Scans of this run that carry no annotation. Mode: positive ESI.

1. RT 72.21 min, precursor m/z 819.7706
257.287 (24), 507.621 (26), 537.577 (106), 551.563 (122), 563.632 (999), 577.569 (28), 591.689 (34)

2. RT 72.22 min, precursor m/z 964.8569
228.209 (233), 311.336 (747), 312.376 (722), 584.592 (255), 652.633 (296), 655.657 (278), 656.490 (649), 663.545 (233), 679.699 (396), 680.672 (451), 683.673 (423), 707.710 (448), 709.458 (249), 728.681 (297), 821.891 (411), 921.873 (247), 923.462 (323), 942.696 (268), 946.005 (514), 946.838 (738), 947.917 (999), 948.738 (256)

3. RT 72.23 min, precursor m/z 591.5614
93.069 (75), 95.084 (408), 96.088 (51), 97.100 (999), 98.103 (203), 107.084 (64), 109.100 (269), 110.103 (29), 111.116 (364), 112.119 (76), 121.100 (177), 122.103 (26), 123.115 (114), 125.131 (46), 135.115 (133), 137.131 (44), 149.130 (67), 151.146 (28), 163.145 (29), 265.248 (31), 430.946 (52), 591.567 (38)

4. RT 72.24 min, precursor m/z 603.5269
93.069 (101), 95.084 (555), 97.100 (310), 99.079 (30), 107.084 (106), 109.100 (371), 111.079 (31), 111.116 (170), 121.100 (362), 123.115 (156), 135.115 (339), 137.131 (70), 139.110 (32), 149.130 (201), 151.146 (71), 153.125 (39), 163.146 (84), 165.162 (70), 177.161 (29), 247.239 (170), 265.249 (351), 603.526 (999)

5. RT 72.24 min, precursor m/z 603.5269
135.132 (66), 137.168 (32), 151.137 (38), 163.150 (30), 165.136 (28), 177.098 (38), 247.243 (226), 263.223 (37), 265.200 (999), 291.285 (33), 293.240 (28), 303.319 (38), 313.341 (51), 319.325 (29), 321.238 (197), 323.366 (25), 339.283 (117), 347.271 (32), 511.523 (27), 529.616 (225), 547.581 (38), 585.408 (28)

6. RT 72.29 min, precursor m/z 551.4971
95.084 (999), 97.100 (281), 109.100 (666), 111.116 (78), 123.115 (356), 125.131 (38), 137.131 (133), 151.146 (64), 165.162 (38), 221.222 (44), 239.233 (223), 383.138 (25), 439.197 (71), 495.260 (88), 551.495 (549)

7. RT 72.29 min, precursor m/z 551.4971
123.134 (58), 137.156 (81), 151.175 (49), 221.201 (91), 239.231 (999), 495.328 (107)

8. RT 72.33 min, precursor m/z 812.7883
184.067 (507), 447.349 (124), 458.455 (121), 486.523 (190), 488.233 (138), 489.362 (193), 530.266 (129), 532.533 (119), 538.579 (137), 539.721 (485), 559.417 (111), 560.537 (98), 566.589 (142), 574.530 (195), 605.896 (106), 654.589 (105), 671.970 (101), 709.750 (253), 752.520 (254), 794.889 (999), 796.010 (111), 796.870 (117)

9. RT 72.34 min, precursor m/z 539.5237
113.148 (68), 115.049 (55), 124.162 (150), 125.106 (48), 137.088 (148), 170.171 (190), 225.271 (89), 259.268 (138), 263.221 (122), 265.295 (89), 281.328 (942), 282.283 (999), 297.250 (64), 298.268 (99), 369.302 (165), 483.066 (35), 495.564 (95), 501.528 (197), 518.122 (192), 521.483 (293), 522.706 (117), 534.274 (206)

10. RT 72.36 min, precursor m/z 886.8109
505.460 (543), 553.878 (408), 556.702 (208), 575.041 (203), 577.552 (156), 588.521 (286), 601.721 (362), 602.818 (493), 615.492 (183), 626.801 (354), 629.694 (999), 643.644 (576), 662.107 (802), 698.473 (493), 804.124 (990), 805.105 (913), 812.241 (171), 813.112 (159), 828.252 (172), 846.810 (395), 855.267 (642), 868.912 (962)

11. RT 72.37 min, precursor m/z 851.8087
201.230 (567), 383.264 (286), 483.205 (678), 507.669 (592), 552.842 (224), 553.479 (306), 577.392 (548), 578.414 (245), 581.501 (376), 593.899 (225), 595.630 (506), 629.715 (439), 660.459 (379), 684.698 (520), 698.131 (538), 704.318 (276), 726.643 (348), 768.473 (552), 793.801 (999), 818.604 (332), 834.085 (774), 846.147 (259)

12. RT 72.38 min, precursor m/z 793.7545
243.215 (128), 335.096 (108), 511.330 (127), 522.497 (108), 537.100 (104), 592.191 (335), 613.807 (231), 631.962 (97), 647.744 (130), 669.849 (503), 683.757 (140), 687.569 (144), 695.812 (141), 736.477 (152), 738.006 (189), 757.286 (174), 765.975 (160), 766.900 (114), 775.979 (999), 776.647 (106), 778.655 (237), 779.897 (100)

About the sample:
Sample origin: Homo sapiens
MS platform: LTQ Orbitrap Velos
Study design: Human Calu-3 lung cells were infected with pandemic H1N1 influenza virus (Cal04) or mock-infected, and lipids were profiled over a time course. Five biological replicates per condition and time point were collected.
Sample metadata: material: cultured lung cells, lipid extract; method: lipidomics LC-MS/MS, positive mode, C18 column, LTQ Orbitrap Velos; treatment: pandemic H1N1 influenza virus (Cal04); extract: MPLEx chloroform/methanol, organic phase (lipids); strain: Calu-3; time: 7 h
Data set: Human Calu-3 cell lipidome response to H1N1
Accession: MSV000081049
